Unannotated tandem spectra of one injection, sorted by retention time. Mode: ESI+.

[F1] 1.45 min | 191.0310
177.054 = 22; 176.104 = 27; 176.072 = 88; 176.041 = 31; 174.091 = 47; 173.066 = 22; 172.110 = 18; 172.042 = 24; 165.056 = 17; 163.096 = 21; 159.961 = 26; 158.062 = 22; 151.980 = 24; 151.078 = 18; 150.977 = 22; 150.057 = 20; 149.968 = 39; 148.041 = 17; 147.062 = 26; 147.043 = 29; 146.060 = 38; 139.959 = 18; 138.065 = 100; 134.056 = 33; 133.053 = 30; 119.062 = 23; 115.939 = 18; 111.951 = 22; 110.956 = 20; 110.934 = 19; 109.972 = 31; 109.951 = 20; 109.943 = 36; 108.046 = 28; 86.062 = 24; 80.048 = 31

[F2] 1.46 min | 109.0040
94.026 = 69; 92.052 = 100; 78.033 = 23

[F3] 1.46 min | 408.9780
393.049 = 45; 371.038 = 43; 370.074 = 56; 369.049 = 44; 360.970 = 43; 353.005 = 100; 352.166 = 47; 350.014 = 54; 325.835 = 43; 324.141 = 43; 317.117 = 68; 307.019 = 55; 306.001 = 55; 291.956 = 45; 285.099 = 43; 284.182 = 66; 280.980 = 45; 272.992 = 100; 268.111 = 58; 245.030 = 50; 244.160 = 59; 240.971 = 49; 240.080 = 47; 231.167 = 67; 226.062 = 64; 217.156 = 45; 217.014 = 62; 212.058 = 69; 205.937 = 50; 201.860 = 53; 198.031 = 43; 186.018 = 49; 183.004 = 67; 141.972 = 46; 139.987 = 44; 111.954 = 44

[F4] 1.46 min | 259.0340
257.076 = 21; 243.107 = 25; 243.083 = 24; 243.026 = 47; 239.014 = 29; 227.048 = 27; 221.999 = 29; 221.006 = 40; 220.976 = 19; 220.048 = 19; 220.006 = 30; 219.033 = 26; 218.955 = 24; 218.104 = 47; 217.989 = 39; 217.950 = 67; 217.068 = 42; 202.078 = 24; 198.009 = 26; 197.086 = 20; 196.921 = 24; 195.993 = 20; 180.965 = 38; 179.979 = 100; 179.964 = 22; 178.934 = 21; 176.963 = 40; 173.969 = 70; 167.973 = 35; 163.089 = 26; 161.075 = 33; 143.954 = 23; 133.976 = 19; 132.998 = 21; 121.069 = 25; 102.064 = 25

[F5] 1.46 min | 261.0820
246.074 = 28; 244.099 = 59; 223.019 = 17; 222.028 = 23; 221.989 = 23; 221.002 = 49; 220.976 = 19; 220.007 = 31; 219.945 = 16; 219.079 = 28; 204.064 = 30; 202.094 = 17; 197.983 = 25; 184.021 = 15; 182.973 = 18; 182.923 = 22; 180.981 = 14; 180.965 = 22; 180.953 = 18; 179.973 = 100; 179.948 = 18; 178.970 = 14; 178.948 = 31; 178.913 = 17; 176.990 = 16; 176.961 = 15; 174.971 = 20; 171.028 = 17; 167.081 = 21; 162.094 = 14; 161.081 = 14; 151.921 = 35; 150.092 = 15; 149.981 = 28; 146.058 = 19; 124.081 = 18

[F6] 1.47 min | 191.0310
177.061 = 31; 176.061 = 29; 176.037 = 59; 175.082 = 48; 175.060 = 39; 174.089 = 41; 173.070 = 45; 173.007 = 29; 164.989 = 50; 164.104 = 47; 164.069 = 45; 162.094 = 59; 150.074 = 68; 150.047 = 39; 150.029 = 28; 149.072 = 47; 149.015 = 36; 148.068 = 50; 147.048 = 45; 146.063 = 39; 138.068 = 99; 135.087 = 29; 135.046 = 55; 134.058 = 40; 133.053 = 58; 133.010 = 44; 132.068 = 63; 123.960 = 77; 120.088 = 70; 113.950 = 29; 111.948 = 43; 109.949 = 100; 108.957 = 45; 108.044 = 50; 90.904 = 27; 86.063 = 50

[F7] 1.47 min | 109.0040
109.050 = 100; 108.082 = 100

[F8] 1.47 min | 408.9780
393.313 = 52; 369.209 = 48; 368.059 = 36; 367.015 = 72; 339.992 = 59; 335.177 = 63; 328.151 = 34; 328.003 = 39; 327.203 = 35; 325.995 = 43; 325.044 = 48; 325.004 = 43; 321.212 = 44; 311.167 = 48; 293.215 = 53; 275.973 = 84; 274.989 = 38; 273.977 = 42; 270.002 = 49; 268.975 = 36; 263.008 = 33; 249.958 = 37; 239.986 = 49; 237.016 = 71; 234.034 = 65; 228.979 = 70; 225.954 = 40; 217.020 = 46; 215.189 = 57; 202.866 = 48; 197.024 = 51; 194.979 = 41; 190.986 = 35; 170.911 = 41; 170.005 = 100; 97.929 = 46

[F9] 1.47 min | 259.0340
242.109 = 11; 237.075 = 11; 232.062 = 13; 227.009 = 13; 225.862 = 40; 222.033 = 14; 222.001 = 12; 221.167 = 15; 220.996 = 43; 220.966 = 12; 219.987 = 13; 219.163 = 14; 218.998 = 16; 218.113 = 16; 217.994 = 20; 217.980 = 13; 217.961 = 44; 217.085 = 13; 200.072 = 16; 197.987 = 41; 196.982 = 19; 191.080 = 13; 187.066 = 16; 184.004 = 13; 180.982 = 33; 180.965 = 13; 179.973 = 100; 178.980 = 31; 177.976 = 26; 176.962 = 12; 176.934 = 14; 173.971 = 49; 152.079 = 13; 143.073 = 12; 137.967 = 13; 98.011 = 16

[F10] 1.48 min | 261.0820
246.114 = 18; 223.910 = 19; 223.028 = 21; 223.008 = 27; 222.011 = 53; 221.987 = 43; 221.061 = 24; 221.000 = 83; 219.934 = 20; 217.055 = 19; 204.068 = 24; 200.014 = 17; 197.984 = 33; 196.969 = 28; 191.073 = 19; 189.110 = 21; 181.979 = 31; 180.979 = 46; 180.958 = 46; 179.980 = 100; 179.968 = 79; 179.952 = 43; 179.015 = 16; 178.998 = 53; 178.973 = 36; 178.908 = 17; 177.979 = 64; 167.081 = 34; 153.974 = 23; 151.924 = 33; 150.967 = 17; 135.961 = 18; 133.001 = 19

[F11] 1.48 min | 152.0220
138.019 = 3; 137.014 = 3; 136.098 = 5; 136.072 = 5; 136.041 = 7; 134.061 = 8; 133.048 = 4; 127.083 = 2; 125.027 = 2; 124.078 = 7; 124.038 = 6; 120.059 = 2; 120.012 = 8; 117.059 = 3; 113.964 = 100; 111.970 = 5; 110.088 = 5; 110.064 = 4; 109.065 = 5; 109.052 = 2; 109.033 = 5; 108.050 = 3; 107.068 = 3; 105.034 = 4; 96.078 = 3; 95.088 = 5; 80.058 = 6; 77.043 = 3; 72.937 = 25; 70.958 = 5

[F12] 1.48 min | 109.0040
94.027 = 100

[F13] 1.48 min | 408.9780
386.003 = 55; 370.035 = 59; 369.035 = 58; 368.236 = 57; 368.036 = 80; 357.004 = 66; 353.191 = 54; 353.015 = 55; 352.010 = 74; 338.012 = 64; 335.170 = 98; 324.160 = 62; 323.042 = 69; 312.041 = 57; 311.162 = 62; 309.124 = 57; 308.891 = 63; 285.175 = 64; 280.003 = 82; 271.004 = 62; 266.018 = 90; 256.187 = 70; 254.098 = 87; 239.988 = 100; 236.018 = 66; 235.887 = 56; 224.048 = 87; 217.979 = 77; 216.963 = 60; 213.994 = 52; 213.123 = 61; 181.041 = 62; 166.965 = 72; 151.006 = 67; 128.984 = 73; 122.057 = 69

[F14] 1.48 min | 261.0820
261.079 = 16; 245.231 = 11; 244.095 = 15; 228.035 = 12; 224.009 = 11; 223.020 = 15; 222.114 = 13; 222.069 = 15; 222.007 = 31; 221.050 = 21; 221.040 = 13; 221.000 = 83; 219.987 = 13; 219.086 = 12; 219.028 = 12; 216.107 = 12; 204.066 = 14; 199.002 = 11; 182.901 = 18; 181.973 = 11; 181.002 = 14; 180.977 = 18; 180.954 = 15; 179.974 = 100; 178.976 = 32; 178.953 = 13; 178.030 = 13; 177.969 = 24; 175.078 = 11; 151.921 = 23; 137.961 = 13; 136.014 = 12; 133.051 = 16; 129.957 = 12; 122.059 = 14; 105.067 = 11

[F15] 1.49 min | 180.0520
164.072 = 4; 163.088 = 5; 163.058 = 2; 159.965 = 3; 152.067 = 2; 150.057 = 4; 141.984 = 3; 141.959 = 41; 139.988 = 13; 134.060 = 3; 122.061 = 2; 113.963 = 11; 108.042 = 3; 100.956 = 6; 100.934 = 4; 98.974 = 3; 98.963 = 14; 97.969 = 100; 96.960 = 5; 95.972 = 8

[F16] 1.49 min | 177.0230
164.062 = 16; 163.070 = 17; 163.052 = 26; 162.091 = 46; 162.057 = 28; 160.078 = 29; 152.080 = 15; 152.067 = 13; 151.061 = 16; 150.090 = 18; 150.059 = 16; 148.078 = 34; 139.994 = 12; 139.982 = 12; 139.960 = 11; 137.988 = 43; 137.967 = 18; 137.084 = 10; 136.074 = 14; 135.088 = 15; 133.079 = 11; 131.083 = 18; 128.954 = 11; 122.063 = 10; 108.044 = 42; 107.046 = 28; 98.970 = 13; 98.961 = 46; 97.962 = 13; 96.961 = 100; 96.936 = 19; 95.972 = 20; 93.972 = 22; 73.061 = 10

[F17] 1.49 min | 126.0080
123.053 = 40; 112.040 = 40; 111.032 = 68; 110.045 = 72; 109.051 = 31; 108.044 = 81; 97.081 = 18; 96.067 = 100; 95.065 = 32; 82.048 = 30; 70.067 = 34

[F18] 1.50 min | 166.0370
155.062 = 5; 152.068 = 6; 152.035 = 100; 151.055 = 4; 151.043 = 5; 151.023 = 13; 150.074 = 5; 150.052 = 14; 149.073 = 6; 149.044 = 5; 148.970 = 4; 148.074 = 3; 146.062 = 4; 137.049 = 4; 128.952 = 46; 126.955 = 4; 126.047 = 5; 125.961 = 11; 124.970 = 3; 124.956 = 5; 124.075 = 20; 123.070 = 8; 115.004 = 5; 110.031 = 3; 108.045 = 6; 96.962 = 65; 95.053 = 4; 94.967 = 12; 85.944 = 6; 80.053 = 3; 70.959 = 5; 63.940 = 4

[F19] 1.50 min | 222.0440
222.046 = 9; 208.088 = 6; 207.039 = 9; 207.029 = 7; 206.094 = 9; 206.077 = 10; 204.106 = 6; 204.066 = 10; 194.078 = 12; 184.027 = 6; 183.998 = 9; 183.932 = 31; 181.066 = 9; 180.959 = 6; 178.127 = 12; 178.075 = 22; 176.076 = 8; 176.066 = 9; 165.057 = 11; 164.070 = 10; 163.036 = 11; 162.101 = 7; 162.051 = 10; 142.906 = 18; 141.973 = 8; 141.957 = 43; 141.940 = 10; 140.961 = 15; 139.981 = 7; 138.992 = 7; 137.964 = 14; 124.894 = 11; 114.947 = 6; 108.045 = 25; 97.969 = 100; 95.973 = 6

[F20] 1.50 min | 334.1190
298.084 = 40; 297.121 = 39; 296.117 = 60; 295.977 = 32; 295.015 = 44; 294.987 = 60; 293.061 = 31; 292.193 = 37; 291.977 = 35; 290.020 = 34; 288.093 = 37; 276.972 = 100; 276.910 = 38; 275.965 = 31; 269.001 = 39; 255.867 = 39; 255.064 = 38; 254.988 = 54; 254.066 = 30; 253.857 = 34; 252.000 = 74; 251.018 = 48; 250.978 = 78; 248.977 = 35; 246.007 = 32; 236.937 = 29; 232.833 = 34; 222.972 = 38; 211.152 = 30; 205.007 = 74; 203.010 = 35; 175.023 = 31; 163.045 = 49; 160.991 = 31; 159.988 = 34; 99.045 = 33

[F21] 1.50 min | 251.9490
234.077 = 23; 233.171 = 26; 229.999 = 22; 222.040 = 28; 212.051 = 33; 212.040 = 21; 212.010 = 38; 211.080 = 26; 210.989 = 54; 210.048 = 22; 210.004 = 25; 205.982 = 30; 197.048 = 25; 195.976 = 26; 194.977 = 40; 193.996 = 34; 192.991 = 30; 186.975 = 28; 184.993 = 21; 183.120 = 28; 183.023 = 34; 173.872 = 24; 168.993 = 100; 168.006 = 38; 167.084 = 43; 166.998 = 28; 166.974 = 21; 166.092 = 28; 164.004 = 46; 159.026 = 31; 155.089 = 23; 150.053 = 23; 126.990 = 22; 124.990 = 38; 124.901 = 27; 112.045 = 25

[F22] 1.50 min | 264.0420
250.097 = 23; 248.096 = 17; 247.114 = 19; 246.060 = 18; 239.979 = 14; 236.102 = 17; 227.106 = 18; 226.869 = 17; 225.990 = 19; 225.050 = 16; 224.979 = 19; 223.900 = 24; 223.067 = 15; 223.042 = 15; 222.008 = 28; 221.109 = 22; 207.036 = 16; 203.082 = 23; 192.028 = 19; 184.001 = 20; 182.978 = 17; 181.984 = 36; 181.001 = 41; 180.977 = 100; 180.959 = 14; 179.973 = 22; 167.083 = 20; 163.970 = 32; 152.971 = 16; 151.922 = 37; 124.953 = 15; 123.987 = 21; 122.029 = 18; 111.969 = 15; 93.035 = 15

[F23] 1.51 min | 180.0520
163.089 = 3; 162.056 = 3; 152.069 = 2; 150.055 = 6; 147.057 = 3; 141.982 = 4; 141.960 = 43; 139.988 = 8; 136.076 = 3; 122.061 = 2; 113.964 = 21; 108.044 = 8; 100.965 = 2; 100.956 = 7; 100.933 = 4; 98.963 = 16; 97.969 = 100; 96.973 = 3; 96.963 = 6; 95.975 = 7; 56.942 = 3

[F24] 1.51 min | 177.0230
163.088 = 45; 163.055 = 37; 160.053 = 17; 159.049 = 21; 158.064 = 24; 151.095 = 33; 151.065 = 30; 151.037 = 27; 150.088 = 57; 148.077 = 87; 144.055 = 32; 139.989 = 74; 139.965 = 20; 137.987 = 65; 136.078 = 36; 135.096 = 22; 135.051 = 18; 134.061 = 45; 134.036 = 26; 133.080 = 46; 132.051 = 21; 131.063 = 19; 130.071 = 22; 118.065 = 20; 116.974 = 22; 111.966 = 25; 109.969 = 28; 109.079 = 18; 108.043 = 84; 98.962 = 100; 96.960 = 94; 96.938 = 50; 95.975 = 27; 73.945 = 19

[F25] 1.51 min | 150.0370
150.035 = 99; 148.088 = 11; 148.043 = 9; 136.077 = 22; 135.072 = 27; 133.071 = 10; 132.045 = 20; 124.045 = 16; 122.094 = 16; 122.061 = 100; 121.027 = 33; 112.969 = 20; 112.955 = 7; 108.047 = 22; 108.038 = 21; 107.081 = 9; 107.048 = 14; 106.066 = 16; 93.037 = 11; 80.049 = 20; 70.960 = 7; 70.944 = 24; 70.937 = 7; 69.949 = 11

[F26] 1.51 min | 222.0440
207.032 = 22; 206.107 = 7; 206.093 = 6; 204.066 = 6; 202.144 = 5; 183.934 = 22; 183.028 = 8; 181.995 = 13; 180.021 = 5; 179.979 = 10; 178.072 = 24; 177.077 = 6; 176.070 = 13; 165.055 = 11; 164.077 = 7; 164.067 = 8; 163.040 = 11; 162.054 = 5; 160.076 = 6; 142.906 = 14; 141.959 = 35; 140.965 = 8; 139.954 = 6; 138.988 = 5; 138.966 = 11; 137.963 = 6; 136.043 = 6; 119.050 = 5; 113.963 = 29; 111.957 = 5; 109.003 = 6; 108.046 = 21; 99.967 = 5; 98.969 = 6; 97.969 = 100; 93.069 = 5

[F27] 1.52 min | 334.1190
332.133 = 38; 319.065 = 45; 317.092 = 37; 304.103 = 47; 297.111 = 65; 296.994 = 41; 295.005 = 97; 294.048 = 43; 294.012 = 43; 293.225 = 84; 293.118 = 39; 289.094 = 53; 276.961 = 100; 275.956 = 77; 270.114 = 47; 270.010 = 49; 255.065 = 42; 254.874 = 49; 253.079 = 43; 251.037 = 44; 251.015 = 68; 250.989 = 36; 249.981 = 52; 237.060 = 39; 227.017 = 35; 211.875 = 38; 211.024 = 40; 210.964 = 45; 209.959 = 41; 190.999 = 38; 187.996 = 38; 179.980 = 38; 176.960 = 39; 170.974 = 52; 165.020 = 39; 163.996 = 35

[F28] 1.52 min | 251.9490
237.096 = 33; 236.953 = 41; 236.088 = 30; 234.075 = 86; 233.111 = 100; 226.009 = 64; 219.032 = 37; 214.997 = 70; 212.993 = 46; 211.082 = 66; 211.046 = 64; 211.014 = 71; 210.995 = 37; 210.044 = 39; 209.988 = 77; 192.991 = 31; 183.931 = 51; 181.126 = 31; 179.062 = 32; 178.077 = 28; 177.070 = 34; 173.137 = 59; 167.995 = 57; 167.018 = 53; 166.977 = 81; 164.002 = 34; 157.106 = 69; 156.042 = 47; 144.998 = 34; 141.028 = 40; 137.958 = 31; 125.023 = 51; 122.064 = 32; 108.047 = 32; 107.087 = 51; 88.970 = 29

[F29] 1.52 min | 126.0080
111.033 = 39; 108.070 = 36; 108.047 = 100; 107.068 = 19; 98.079 = 51; 98.058 = 13; 97.124 = 38; 97.078 = 21; 96.067 = 76; 95.063 = 36; 85.054 = 29; 82.049 = 9; 82.036 = 25; 80.049 = 57; 70.061 = 19; 69.036 = 15; 58.060 = 13

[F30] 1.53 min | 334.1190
316.063 = 50; 315.986 = 42; 315.185 = 67; 296.013 = 43; 295.137 = 57; 295.012 = 44; 293.226 = 66; 293.021 = 43; 292.039 = 49; 276.967 = 98; 276.164 = 62; 255.866 = 67; 255.066 = 72; 253.973 = 59; 253.001 = 69; 251.135 = 42; 251.081 = 44; 250.975 = 50; 249.977 = 58; 247.995 = 56; 234.882 = 43; 221.079 = 50; 218.999 = 47; 209.970 = 68; 207.002 = 94; 200.993 = 56; 198.871 = 42; 170.996 = 72; 165.020 = 44; 163.038 = 100; 150.979 = 46; 142.122 = 43; 123.122 = 82; 121.027 = 46; 114.949 = 63; 97.031 = 52

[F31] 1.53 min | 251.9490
236.122 = 65; 235.078 = 41; 234.113 = 89; 234.077 = 82; 223.107 = 41; 219.030 = 100; 212.995 = 73; 212.981 = 34; 212.969 = 35; 212.027 = 38; 211.997 = 60; 211.082 = 54; 210.994 = 41; 210.979 = 45; 210.965 = 34; 209.169 = 33; 206.080 = 87; 192.994 = 87; 192.091 = 47; 170.001 = 43; 168.997 = 74; 168.985 = 37; 166.977 = 71; 164.017 = 43; 163.092 = 33; 155.077 = 37; 153.989 = 37; 149.011 = 57; 142.035 = 42; 138.050 = 34; 116.063 = 61; 97.061 = 37; 96.975 = 39; 81.037 = 35

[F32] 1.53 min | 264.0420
249.093 = 12; 247.067 = 13; 245.135 = 12; 227.105 = 18; 227.033 = 25; 227.010 = 11; 226.998 = 17; 225.982 = 38; 225.099 = 16; 225.001 = 20; 224.975 = 22; 224.019 = 14; 223.906 = 27; 223.015 = 15; 222.995 = 31; 221.998 = 18; 221.080 = 13; 199.999 = 13; 193.079 = 13; 193.063 = 14; 182.907 = 14; 181.984 = 39; 181.028 = 14; 180.980 = 100; 180.959 = 14; 179.976 = 17; 179.958 = 12; 177.971 = 13; 172.074 = 12; 152.983 = 13; 151.927 = 17; 147.093 = 13; 137.966 = 13; 136.983 = 13; 136.061 = 13; 128.960 = 14

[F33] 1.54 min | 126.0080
124.059 = 28; 111.032 = 100; 108.046 = 74; 102.043 = 13; 98.031 = 47; 97.078 = 22; 96.070 = 37; 95.061 = 43; 82.056 = 12; 81.032 = 14; 80.048 = 34; 73.953 = 15; 73.005 = 13

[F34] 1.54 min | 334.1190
297.124 = 22; 296.987 = 20; 296.003 = 22; 295.019 = 23; 294.982 = 63; 292.999 = 25; 292.085 = 18; 276.972 = 24; 274.991 = 23; 274.078 = 20; 273.986 = 30; 269.075 = 19; 255.873 = 24; 254.868 = 18; 254.051 = 22; 253.999 = 24; 252.000 = 100; 251.076 = 20; 251.020 = 41; 250.985 = 64; 249.985 = 39; 223.007 = 35; 212.970 = 18; 209.962 = 25; 205.012 = 19; 203.029 = 18; 202.984 = 18; 199.954 = 20; 199.142 = 20; 184.012 = 19; 166.047 = 31; 163.046 = 28; 151.964 = 19; 146.983 = 25; 143.979 = 20; 137.095 = 23

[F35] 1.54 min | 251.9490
239.085 = 30; 237.111 = 39; 237.076 = 30; 236.133 = 40; 236.100 = 87; 234.072 = 37; 233.111 = 39; 224.150 = 46; 219.032 = 100; 214.042 = 34; 212.989 = 81; 212.085 = 62; 211.080 = 43; 210.103 = 32; 210.039 = 65; 206.090 = 31; 205.021 = 70; 195.102 = 32; 195.033 = 35; 194.961 = 35; 193.045 = 46; 183.933 = 31; 176.070 = 46; 170.035 = 38; 170.025 = 45; 169.986 = 31; 168.994 = 100; 168.006 = 60; 167.986 = 32; 166.980 = 84; 150.038 = 31; 145.102 = 39; 141.003 = 50; 138.988 = 36; 137.964 = 33; 126.982 = 40

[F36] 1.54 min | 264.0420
250.152 = 18; 248.093 = 16; 247.106 = 18; 247.074 = 34; 246.124 = 26; 245.224 = 31; 227.111 = 16; 226.985 = 18; 225.992 = 21; 223.955 = 13; 223.900 = 20; 222.998 = 12; 222.007 = 33; 221.000 = 16; 218.082 = 17; 211.969 = 14; 199.010 = 20; 183.029 = 19; 182.905 = 19; 182.011 = 21; 181.980 = 16; 181.958 = 17; 180.996 = 18; 180.980 = 100; 180.961 = 21; 179.982 = 21; 179.961 = 18; 178.995 = 26; 178.047 = 13; 154.965 = 20; 154.011 = 12; 152.968 = 13; 151.923 = 12; 136.062 = 21; 135.077 = 16; 126.978 = 16

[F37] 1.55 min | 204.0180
190.059 = 12; 189.078 = 25; 189.048 = 9; 188.070 = 22; 187.062 = 9; 186.054 = 100; 179.094 = 40; 178.086 = 32; 176.113 = 8; 164.073 = 15; 164.042 = 18; 163.005 = 11; 162.069 = 41; 161.077 = 7; 161.063 = 15; 159.091 = 8; 136.086 = 24; 136.053 = 14; 136.044 = 7; 134.062 = 9; 130.070 = 7; 125.970 = 8; 125.021 = 8; 116.159 = 8; 109.052 = 8; 108.057 = 55; 106.996 = 16; 86.057 = 11; 84.967 = 13; 84.956 = 8; 81.047 = 14; 79.006 = 11

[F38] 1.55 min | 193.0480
178.088 = 30; 178.051 = 11; 176.111 = 12; 174.083 = 11; 174.054 = 19; 168.070 = 12; 164.073 = 15; 154.981 = 7; 153.973 = 12; 153.000 = 12; 151.974 = 9; 150.975 = 11; 150.088 = 13; 150.056 = 26; 148.080 = 8; 141.049 = 15; 138.066 = 100; 135.058 = 13; 129.030 = 8; 124.966 = 7; 123.115 = 19; 122.063 = 8; 113.964 = 33; 110.960 = 13; 109.949 = 11; 108.071 = 7; 108.047 = 28; 99.054 = 8; 95.932 = 8; 87.061 = 14; 86.061 = 39; 72.936 = 10

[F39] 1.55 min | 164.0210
150.054 = 44; 149.081 = 65; 149.071 = 32; 149.047 = 36; 149.026 = 33; 148.039 = 22; 146.068 = 31; 145.029 = 83; 138.060 = 23; 137.069 = 27; 137.036 = 61; 137.022 = 69; 136.075 = 73; 136.044 = 23; 135.091 = 36; 135.044 = 100; 134.080 = 21; 133.073 = 20; 124.954 = 48; 123.052 = 25; 122.975 = 22; 121.078 = 27; 107.060 = 81; 107.046 = 36; 104.047 = 23; 85.945 = 34; 83.928 = 37

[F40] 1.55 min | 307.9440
293.021 = 48; 270.015 = 45; 269.083 = 39; 269.034 = 35; 268.998 = 77; 268.971 = 59; 268.097 = 37; 268.041 = 55; 267.013 = 39; 261.075 = 45; 255.868 = 42; 254.866 = 68; 252.012 = 36; 250.994 = 57; 242.992 = 40; 236.074 = 40; 227.035 = 64; 226.969 = 55; 225.031 = 36; 223.979 = 48; 223.010 = 37; 222.993 = 35; 222.970 = 78; 219.868 = 34; 211.979 = 45; 204.986 = 42; 203.095 = 37; 202.961 = 37; 197.979 = 54; 194.982 = 100; 181.989 = 35; 176.994 = 37; 167.969 = 44; 161.980 = 52; 136.061 = 64; 134.921 = 40

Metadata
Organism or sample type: Lecanicillium psalliotae
Mass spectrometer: Xevo TQ MS
Medium: coffee
Strain: H35
Project: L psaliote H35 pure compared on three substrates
